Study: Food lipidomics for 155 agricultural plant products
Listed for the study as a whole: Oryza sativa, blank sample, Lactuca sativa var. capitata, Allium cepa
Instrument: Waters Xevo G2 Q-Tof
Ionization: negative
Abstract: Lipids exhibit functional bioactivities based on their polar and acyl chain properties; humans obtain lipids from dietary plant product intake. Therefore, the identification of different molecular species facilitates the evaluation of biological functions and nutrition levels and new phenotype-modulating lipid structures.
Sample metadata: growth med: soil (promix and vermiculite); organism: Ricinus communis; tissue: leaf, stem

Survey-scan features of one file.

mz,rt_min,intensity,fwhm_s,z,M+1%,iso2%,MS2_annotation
835.5269,3.15,1.2e3,6,1,41,-,
619.4224,3.17,7.2e3,4,1,43,-,
858.5522,3.17,1.3e3,4,-,-,-,
914.5791,3.20,1.0e3,5,-,-,-,
837.4829,3.21,7.2e4,4,1,51,21,
874.5801,3.21,1.1e3,11,1,48,-,
786.5301,3.22,1.3e4,4,1,51,16,
826.5246,3.22,4.1e3,5,1,45,-,
853.4879,3.22,1.5e3,5,1,52,-,
828.5490,3.22,9.9e2,4,-,-,-,
799.4651,3.24,9.1e2,5,-,-,-,
607.4219,3.27,1.1e4,7,1,31,-,
597.3936,3.27,2.3e3,4,-,-,-,
609.3933,3.29,6.0e3,7,-,-,-,
611.3941,3.29,2.1e3,7,-,-,-,
834.5539,3.29,1.8e3,7,-,-,-,
619.4217,3.31,2.3e4,5,1,35,11,
736.4938,3.32,8.1e3,4,1,48,15,PE 36:5; C41H72NO8P [M-H]-
813.4845,3.32,4.1e3,5,1,39,29,
834.5451,3.32,3.6e3,8,1,54,-,
765.4680,3.32,1.6e3,4,-,-,-,
633.4329,3.32,1.0e3,6,-,-,-,
872.5643,3.34,2.6e3,4,-,-,-,
873.5763,3.34,2.3e3,3,-,-,-,
283.2656,3.35,1.2e3,7,-,-,-,
890.5814,3.35,1.0e3,9,1,39,-,
802.5235,3.36,1.4e4,4,1,43,-,
839.4997,3.38,5.0e4,4,1,50,20,
967.5703,3.38,2.3e3,4,-,-,-,
176.8422,3.38,1.3e3,14,-,-,-,
621.4383,3.39,3.8e4,6,1,44,9,C36H61O8-
856.5109,3.41,1.6e3,3,-,-,-,
611.4087,3.42,5.7e3,5,1,44,43,
789.4896,3.42,1.5e3,5,-,-,-,
813.4845,3.45,1.7e3,3,-,-,-,
178.8420,3.46,2.1e3,64,-,-,-,
827.5002,3.46,1.6e3,3,-,-,-,
176.8451,3.46,1.1e3,25,-,-,-,
738.5071,3.47,1.1e4,4,1,45,-,C41H74NO8P [M-H]-
848.5691,3.47,7.3e3,4,1,45,-,
705.4531,3.49,5.8e3,5,1,48,-,
815.4993,3.51,2.9e5,7,1,51,21,
981.5801,3.51,2.1e5,7,1,57,22,
935.5753,3.51,1.8e4,7,-,-,-,
819.5065,3.51,5.4e3,7,-,-,-,
996.6036,3.51,3.1e3,5,-,-,-,
985.5965,3.51,3.1e3,5,-,-,-,
971.5466,3.51,1.4e3,10,1,63,-,
832.5067,3.55,1.2e4,6,1,31,-,
998.5687,3.55,5.9e3,5,1,55,18,
741.4711,3.58,1.5e4,6,-,-,-,
842.5171,3.58,1.3e4,6,-,-,-,
355.3215,3.58,2.7e3,11,-,-,-,
399.3481,3.58,1.0e3,11,-,-,-,
822.5287,3.62,2.7e4,8,-,-,-,PC 36:6; C44H76NO8P [M+HCOO]-
791.4974,3.62,8.2e3,12,1,57,-,
958.5835,3.62,4.1e3,6,-,-,-,
824.5369,3.62,3.6e3,6,-,-,-,
807.5078,3.62,1.8e3,6,-,-,-,
756.4835,3.62,1.7e3,11,-,-,-,
743.4881,3.65,2.7e4,11,1,42,12,PG 34:3; C40H73O10P [M-H]-
806.5146,3.65,2.2e3,11,-,-,-,
843.4111,3.65,1.0e3,9,-,-,-,
818.5185,3.68,4.8e4,5,-,-,-,
707.4670,3.68,1.6e4,5,-,-,-,C40H68O8P-
769.5003,3.68,8.9e2,6,-,-,-,
983.5951,3.71,4.4e4,9,-,-,-,
937.5892,3.71,3.9e3,6,-,-,-,
819.5290,3.77,1.0e6,6,1,49,15,
759.5478,3.77,2.0e4,6,-,-,-,
773.5247,3.77,1.8e4,6,-,-,-,
836.5224,3.77,1.3e4,8,-,-,-,
277.2175,3.77,5.4e3,6,-,-,-,
158.9758,3.77,1.5e3,15,-,-,-,
860.5490,3.77,1.0e3,11,-,-,-,
793.5186,3.80,7.4e4,6,1,52,21,SQDG 32:0; C41H78O12S [M-H]-
824.5491,3.80,1.8e4,8,1,49,-,PC 36:5; C44H78NO8P [M+HCOO]-
844.5367,3.80,7.7e3,8,-,-,-,
1568.0542,3.80,3.8e3,12,-,-,-,
1459.0081,3.80,2.5e3,6,-,-,-,
1599.0756,3.80,2.0e3,10,1,105,-,
683.4686,3.84,1.8e4,8,1,45,8,*OCC(COP(=O)(O)OC)O* with * = 2 chains; 34:3 in total; C38H69O8P [M-H]-
736.4957,3.84,1.4e4,8,-,-,-,
1598.0729,3.84,1.2e3,10,-,-,-,
959.5989,3.87,1.5e5,8,1,57,22,
719.4895,3.87,5.6e4,12,1,42,-,C38H73O10P [M-H]-
709.4833,3.87,8.0e3,8,-,-,-,
915.5976,3.87,2.7e3,6,-,-,-,
1431.9929,3.87,1.1e3,6,-,-,-,
985.6129,3.90,1.7e4,6,-,-,-,
797.5448,3.90,1.2e3,8,-,-,-,
745.5034,3.94,6.2e4,8,1,44,-,
721.5037,3.94,5.2e4,6,1,41,-,
1468.0168,3.94,8.9e3,10,1,97,39,
1492.0215,3.94,5.5e3,6,-,-,-,
1494.0237,3.94,3.0e3,12,-,-,-,
821.5423,3.98,1.1e5,6,1,55,16,
712.4929,3.98,5.2e4,6,-,-,-,C39H71NO8P-
800.5450,3.98,4.5e4,8,1,46,13,PC 34:3; C42H78NO8P [M+HCOO]-
1498.0414,3.98,7.4e3,8,-,-,-,
383.3547,3.98,6.1e3,6,-,-,-,
714.4970,3.98,5.7e3,6,-,-,-,
845.5431,3.98,3.6e3,8,1,48,-,
1522.0457,3.98,2.2e3,10,1,108,-,
814.5587,3.98,1.1e3,8,-,-,-,
741.5230,3.98,9.5e2,8,-,-,-,
826.5596,4.01,2.8e4,10,1,45,14,
1525.0681,4.01,5.0e3,8,1,61,-,
1463.0245,4.01,2.1e3,10,-,-,-,
1496.0550,4.01,1.8e3,16,1,125,-,
1515.0120,4.01,1.1e3,14,-,-,-,
747.5182,4.04,4.2e4,8,1,46,12,PG 34:1; C40H77O10P [M-H]-
685.4809,4.04,2.3e4,8,1,45,10,C38H70O8P-
738.5097,4.04,2.1e4,8,1,48,-,PE 36:4; C41H74NO8P [M-H]-
861.5496,4.04,2.2e3,14,-,-,-,
973.6122,4.04,1.7e3,8,1,69,73,
962.6159,4.07,2.8e4,8,-,-,-,
915.6043,4.07,5.0e3,8,-,-,-,
659.4681,4.07,4.6e3,10,-,-,-,
848.5624,4.07,1.8e3,14,1,36,-,
1000.6233,4.07,1.2e3,10,-,-,-,
999.6317,4.07,9.8e2,6,-,-,-,
711.4960,4.11,4.3e3,8,-,-,-,
699.4965,4.11,2.2e3,10,-,-,-,
776.5461,4.14,5.3e3,6,1,47,-,
797.5420,4.17,6.3e4,8,1,52,16,
802.5612,4.17,5.0e4,10,1,52,16,
814.5353,4.17,6.2e3,8,1,50,12,
787.5128,4.17,3.8e3,10,1,59,-,
661.4762,4.17,2.3e3,18,-,-,-,
714.5079,4.20,7.5e4,8,1,41,11,PE 34:2; C39H74NO8P [M-H]-
747.5191,4.20,1.9e4,8,1,41,-,PG 34:1; C40H77O10P [M-H]-
1467.0559,4.20,3.2e3,10,1,102,25,
989.6318,4.20,2.8e3,10,-,-,-,
661.4852,4.20,2.5e3,10,-,-,-,
1495.0629,4.20,2.1e3,16,-,-,-,
823.5601,4.23,3.4e4,8,1,53,12,
987.6275,4.23,1.1e4,9,-,-,-,
937.6128,4.23,5.5e3,6,-,-,-,
840.5482,4.23,5.0e3,10,1,37,-,
847.5587,4.23,3.3e3,16,-,-,-,
828.5773,4.27,1.8e4,13,-,-,-,
687.4978,4.27,6.2e3,9,1,55,-,
742.5378,4.27,1.9e3,20,-,-,-,
863.5787,4.27,1.0e3,8,-,-,-,
769.5462,4.27,9.3e2,9,-,-,-,
749.5353,4.32,3.6e4,8,1,44,11,PG 34:0; C40H79O10P [M-H]-
963.6263,4.32,1.6e4,6,1,62,19,
849.5740,4.32,2.6e3,5,-,-,-,
955.5987,4.32,1.6e3,5,-,-,-,
866.5588,4.32,1.4e3,6,-,-,-,
740.5260,4.35,7.0e3,12,1,46,-,PE 36:3; C41H76NO8P [M-H]-
178.8425,4.35,4.3e3,8,-,-,-,
176.8444,4.35,3.8e3,8,-,-,-,
180.8400,4.35,2.3e3,8,-,-,-,
811.5614,4.35,1.7e3,6,-,-,-,
100.9320,4.35,1.1e3,15,-,-,-,
812.5541,4.35,9.9e2,15,-,-,-,
829.5787,4.37,8.1e3,15,1,27,7,
713.5166,4.37,3.2e3,9,-,-,-,
818.5619,4.37,2.2e3,9,-,-,-,
158.9739,4.37,1.3e3,11,-,-,-,
753.5493,4.37,9.9e2,9,-,-,-,
799.5583,4.40,4.0e4,6,1,47,-,
789.5282,4.40,7.1e3,6,-,-,-,
778.5609,4.40,5.4e3,8,1,41,-,
728.5306,4.40,1.9e3,6,-,-,-,
838.5852,4.40,1.3e3,15,-,-,-,
837.5776,4.40,1.2e3,13,-,-,-,
687.4914,4.40,1.0e3,6,-,-,-,
989.6421,4.43,5.2e3,6,-,-,-,
411.3838,4.43,2.1e3,8,-,-,-,
951.5141,4.48,3.6e5,6,1,76,44,
965.5320,4.48,9.9e3,6,1,88,38,
968.5094,4.48,7.5e3,6,1,67,-,
716.5245,4.48,6.1e3,7,1,38,9,PE 34:1; C39H76NO8P [M-H]-
1065.4929,4.48,5.2e3,5,1,94,64,
942.4886,4.48,3.0e3,6,-,-,-,
990.5360,4.48,2.8e3,7,1,86,50,
1002.5399,4.48,1.2e3,6,-,-,-,
1019.5231,4.48,1.1e3,8,1,57,65,
989.5359,4.51,1.8e3,7,-,-,-,
804.5778,4.53,1.6e4,14,1,43,19,
814.6035,4.53,5.5e3,10,-,-,-,
842.5655,4.55,2.3e3,8,1,53,-,
768.5938,4.55,1.8e3,7,-,-,-,
825.5751,4.57,1.1e4,13,1,72,-,
775.5597,4.59,1.5e3,4,1,34,-,
689.5153,4.59,9.8e2,5,-,-,-,
742.5414,4.62,1.3e4,6,1,42,10,
965.6485,4.62,4.5e3,6,1,46,-,
851.5983,4.62,1.2e3,8,-,-,-,
844.5464,4.62,9.0e2,10,-,-,-,
830.5925,4.64,1.9e4,10,1,56,16,PC 36:2; C44H84NO8P [M+HCOO]-
820.5657,4.64,1.5e3,11,1,69,57,
715.5297,4.64,1.1e3,7,-,-,-,
695.4697,4.65,1.5e3,23,1,36,-,
801.5746,4.67,9.3e3,4,-,-,-,
768.5557,4.67,2.5e3,7,1,64,-,
791.5419,4.67,2.2e3,4,1,52,59,
